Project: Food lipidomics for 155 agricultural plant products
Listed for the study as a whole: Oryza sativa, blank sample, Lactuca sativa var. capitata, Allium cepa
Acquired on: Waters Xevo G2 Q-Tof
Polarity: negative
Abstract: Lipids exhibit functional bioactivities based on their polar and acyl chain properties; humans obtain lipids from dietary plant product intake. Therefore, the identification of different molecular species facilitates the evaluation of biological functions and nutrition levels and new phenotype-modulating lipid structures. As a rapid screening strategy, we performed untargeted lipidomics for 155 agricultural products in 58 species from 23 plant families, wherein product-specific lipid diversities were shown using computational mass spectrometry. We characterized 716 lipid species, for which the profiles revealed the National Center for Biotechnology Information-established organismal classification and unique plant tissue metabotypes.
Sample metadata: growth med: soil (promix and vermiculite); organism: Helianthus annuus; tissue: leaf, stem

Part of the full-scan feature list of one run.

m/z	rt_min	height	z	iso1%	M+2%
794.619	5.70	3.9e2	-	-	-
686.580	5.70	3.0e2	-	-	-
1079.744	5.70	1.7e2	-	-	-
879.648	5.71	6.8e2	-	-	-
880.676	5.71	3.1e2	-	-	-
858.457	5.71	1.6e2	-	-	-
857.639	5.71	1.6e2	-	-	-
134.894	5.72	2.1e2	-	-	-
693.451	5.73	5.4e2	-	-	-
159.974	5.73	2.3e2	-	-	-
959.707	5.74	2.7e2	-	-	-
322.718	5.74	1.8e2	-	-	-
127.052	5.74	1.6e2	-	-	-
955.739	5.75	4.2e2	-	-	-
182.834	5.75	3.6e2	-	-	-
691.438	5.75	1.8e2	-	-	-
1295.129	5.76	3.2e2	1	69	-
984.695	5.76	3.2e2	1	77	-
951.521	5.76	2.0e2	-	-	-
910.696	5.77	3.9e2	-	-	-
1031.689	5.78	7.1e2	-	-	-
910.582	5.78	1.8e2	-	-	-
672.473	5.78	4.5e2	-	-	-
694.453	5.78	3.5e2	-	-	-
970.677	5.78	2.8e2	-	-	-
861.632	5.78	2.3e2	-	-	-
884.623	5.78	2.2e2	-	-	-
876.604	5.78	1.6e2	-	-	-
872.699	5.79	4.1e2	-	-	-
670.443	5.79	2.9e2	-	-	-
799.614	5.79	2.6e2	-	-	-
884.641	5.79	2.2e2	-	-	-
150.067	5.79	2.1e2	-	-	-
187.941	5.80	2.2e2	-	-	-
886.656	5.80	6.9e2	1	60	-
840.584	5.80	2.9e2	-	-	-
137.008	5.80	2.9e2	-	-	-
874.611	5.80	2.1e2	-	-	-
797.609	5.81	5.6e2	-	-	-
940.701	5.81	2.3e2	-	-	-
933.613	5.81	2.3e2	-	-	-
1007.714	5.81	1.8e2	-	-	-
1010.730	5.81	1.7e2	-	-	-
148.050	5.81	1.6e2	-	-	-
967.544	5.81	1.5e2	-	-	-
938.543	5.81	6.3e2	-	-	-
868.598	5.81	6.2e2	-	-	-
697.469	5.81	3.9e2	-	-	-
1063.728	5.81	3.4e2	-	-	-
873.636	5.81	3.0e2	-	-	-
496.484	5.81	2.6e2	-	-	-
1065.699	5.81	2.3e2	-	-	-
123.055	5.81	2.2e2	-	-	-
1008.738	5.81	2.0e2	-	-	-
669.455	5.81	3.8e2	-	-	-
1069.692	5.81	2.0e2	-	-	-
1080.722	5.82	6.5e2	-	-	-
495.475	5.82	6.4e2	-	-	-
883.664	5.82	6.0e2	-	-	-
698.479	5.82	1.9e2	-	-	-
142.882	5.82	1.8e2	-	-	-
918.711	5.83	3.3e2	-	-	-
1069.708	5.83	2.5e2	-	-	-
880.613	5.83	1.7e2	-	-	-
887.668	5.83	4.6e2	-	-	-
802.549	5.83	4.6e2	-	-	-
800.596	5.83	2.5e2	-	-	-
106.041	5.83	2.3e2	-	-	-
898.635	5.83	6.4e2	-	-	-
696.468	5.83	5.5e2	-	-	-
1080.741	5.83	5.3e2	1	31	-
952.518	5.83	3.2e2	-	-	-
144.880	5.83	2.2e2	-	-	-
1074.737	5.83	1.8e2	-	-	-
939.542	5.84	5.6e2	-	-	-
485.285	5.84	2.6e2	-	-	-
293.180	5.84	2.6e2	-	-	-
1008.724	5.84	2.0e2	-	-	-
691.439	5.85	2.9e2	-	-	-
670.450	5.85	2.7e2	-	-	-
697.482	5.85	2.6e2	-	-	-
1079.736	5.85	7.0e2	-	-	-
698.627	5.85	6.3e2	-	-	-
134.895	5.85	1.5e2	-	-	-
721.609	5.86	3.3e2	-	-	-
952.740	5.86	2.4e2	-	-	-
766.664	5.86	2.2e2	-	-	-
891.695	5.86	2.1e2	-	-	-
187.938	5.86	2.9e2	-	-	-
116.927	5.86	1.5e2	-	-	-
699.637	5.86	3.5e2	-	-	-
868.577	5.86	2.7e2	-	-	-
139.050	5.86	1.7e2	-	-	-
109.040	5.87	7.4e2	-	-	-
901.719	5.87	5.7e2	-	-	-
868.610	5.87	5.4e2	-	-	-
874.659	5.87	5.0e2	-	-	-
730.650	5.87	4.5e2	-	-	-
696.469	5.87	4.3e2	-	-	-
565.504	5.87	3.5e2	-	-	-
